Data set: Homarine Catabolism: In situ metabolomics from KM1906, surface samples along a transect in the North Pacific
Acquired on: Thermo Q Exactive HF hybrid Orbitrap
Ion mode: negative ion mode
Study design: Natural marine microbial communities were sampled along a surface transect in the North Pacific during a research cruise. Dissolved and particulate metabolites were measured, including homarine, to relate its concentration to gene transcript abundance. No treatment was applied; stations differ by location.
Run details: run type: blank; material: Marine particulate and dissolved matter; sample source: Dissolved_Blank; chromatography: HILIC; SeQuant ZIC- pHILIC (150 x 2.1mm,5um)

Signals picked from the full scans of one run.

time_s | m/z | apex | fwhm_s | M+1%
611 | 334.881 | 6.8e4 | 17 | -
611 | 117.928 | 5.8e4 | 8 | -
611 | 138.066 | 4.6e4 | 7 | -
612 | 135.944 | 2.7e5 | 37 | -
612 | 94.931 | 6.9e4 | 6 | -
612 | 94.997 | 5.6e4 | 6 | -
613 | 105.045 | 1.9e5 | 9 | -
613 | 157.051 | 1.4e5 | 28 | -
613 | 186.078 | 8.3e4 | 10 | -
613 | 165.040 | 6.7e4 | 13 | -
613 | 116.006 | 5.8e4 | 12 | -
614 | 130.040 | 1.3e5 | 7 | -
615 | 212.132 | 1.1e5 | 46 | -
615 | 179.997 | 5.5e4 | 12 | -
615 | 316.880 | 5.2e4 | 6 | -
615 | 123.849 | 4.9e4 | 8 | -
617 | 71.013 | 2.7e5 | 26 | -
617 | 239.140 | 6.0e4 | 9 | -
617 | 111.019 | 6.0e4 | 6 | -
618 | 272.884 | 6.4e4 | 8 | -
619 | 286.912 | 7.3e4 | 38 | -
619 | 117.928 | 6.7e4 | 34 | -
619 | 97.040 | 6.5e4 | 13 | -
620 | 61.036 | 7.6e4 | 17 | -
620 | 117.018 | 5.5e4 | 10 | -
620 | 170.996 | 4.6e4 | 5 | -
622 | 176.929 | 1.6e5 | 30 | -
622 | 268.908 | 7.8e4 | 14 | -
622 | 173.961 | 3.7e4 | 9 | -
623 | 212.017 | 1.3e5 | 55 | -
623 | 123.757 | 4.8e4 | 11 | -
623 | 116.961 | 4.0e4 | 7 | -
624 | 204.913 | 8.2e4 | 16 | -
624 | 187.062 | 6.0e4 | 6 | -
625 | 256.237 | 7.8e4 | 7 | -
626 | 82.029 | 2.2e5 | 15 | -
626 | 150.066 | 1.6e5 | 9 | -
626 | 107.024 | 1.4e5 | 11 | -
626 | 111.055 | 1.3e5 | 7 | -
626 | 124.051 | 1.2e5 | 12 | -
626 | 110.035 | 1.2e5 | 17 | -
626 | 138.066 | 1.2e5 | 8 | -
626 | 175.062 | 1.1e5 | 18 | -
626 | 147.067 | 9.7e4 | 18 | -
626 | 74.024 | 8.5e4 | 12 | -
626 | 149.046 | 8.3e4 | 8 | -
626 | 222.926 | 8.2e4 | 14 | -
626 | 177.078 | 7.9e4 | 22 | -
626 | 314.874 | 7.3e4 | 11 | -
626 | 90.009 | 6.0e4 | 8 | -
626 | 215.083 | 5.0e4 | 6 | -
627 | 135.035 | 5.7e4 | 7 | -
628 | 65.013 | 2.7e5 | 9 | -
628 | 68.013 | 2.2e5 | 12 | -
628 | 189.077 | 1.1e5 | 33 | -
628 | 95.024 | 8.7e4 | 16 | -
628 | 95.984 | 4.8e4 | 9 | -
629 | 101.060 | 2.8e5 | 113 | -
629 | 65.997 | 1.2e5 | 12 | -
629 | 99.019 | 7.9e4 | 9 | -
629 | 137.035 | 7.5e4 | 35 | -
629 | 173.083 | 6.4e4 | 8 | -
629 | 167.057 | 5.7e4 | 6 | -
630 | 394.859 | 7.9e4 | 27 | -
630 | 332.884 | 1.6e5 | 137 | -
630 | 175.954 | 5.4e4 | 15 | -
632 | 121.051 | 1.8e5 | 10 | -
632 | 89.023 | 8.7e4 | 15 | -
632 | 99.044 | 7.4e4 | 39 | -
632 | 111.019 | 7.1e4 | 13 | -
633 | 316.880 | 7.0e4 | 17 | -
633 | 101.023 | 6.9e4 | 28 | -
633 | 210.932 | 6.1e4 | 31 | -
633 | 249.970 | 5.4e4 | 10 | -
633 | 161.045 | 8.5e4 | 8 | -
633 | 157.086 | 6.6e4 | 7 | -
633 | 113.060 | 5.9e4 | 7 | -
633 | 414.876 | 5.4e4 | 14 | -
633 | 123.779 | 4.2e4 | 10 | -
634 | 202.997 | 9.9e4 | 11 | -
635 | 178.962 | 5.2e4 | 10 | -
636 | 171.067 | 1.6e5 | 15 | -
636 | 227.045 | 1.0e5 | 45 | -
636 | 334.881 | 8.4e4 | 5 | -
637 | 130.040 | 1.6e5 | 13 | -
637 | 186.078 | 9.3e4 | 36 | -
637 | 157.988 | 8.2e4 | 7 | -
639 | 278.922 | 5.1e4 | 6 | -
639 | 165.040 | 5.1e4 | 9 | -
639 | 94.997 | 4.8e4 | 13 | -
639 | 107.049 | 3.8e4 | 5 | -
640 | 314.874 | 5.1e4 | 9 | -
641 | 162.067 | 6.9e4 | 6 | -
641 | 173.046 | 5.0e4 | 7 | -
642 | 120.056 | 1.4e5 | 6 | -
642 | 107.024 | 9.8e4 | 8 | -
642 | 65.997 | 6.8e4 | 8 | -
642 | 286.912 | 5.8e4 | 8 | -
643 | 189.078 | 8.3e4 | 10 | -
644 | 323.980 | 9.5e4 | 12 | -
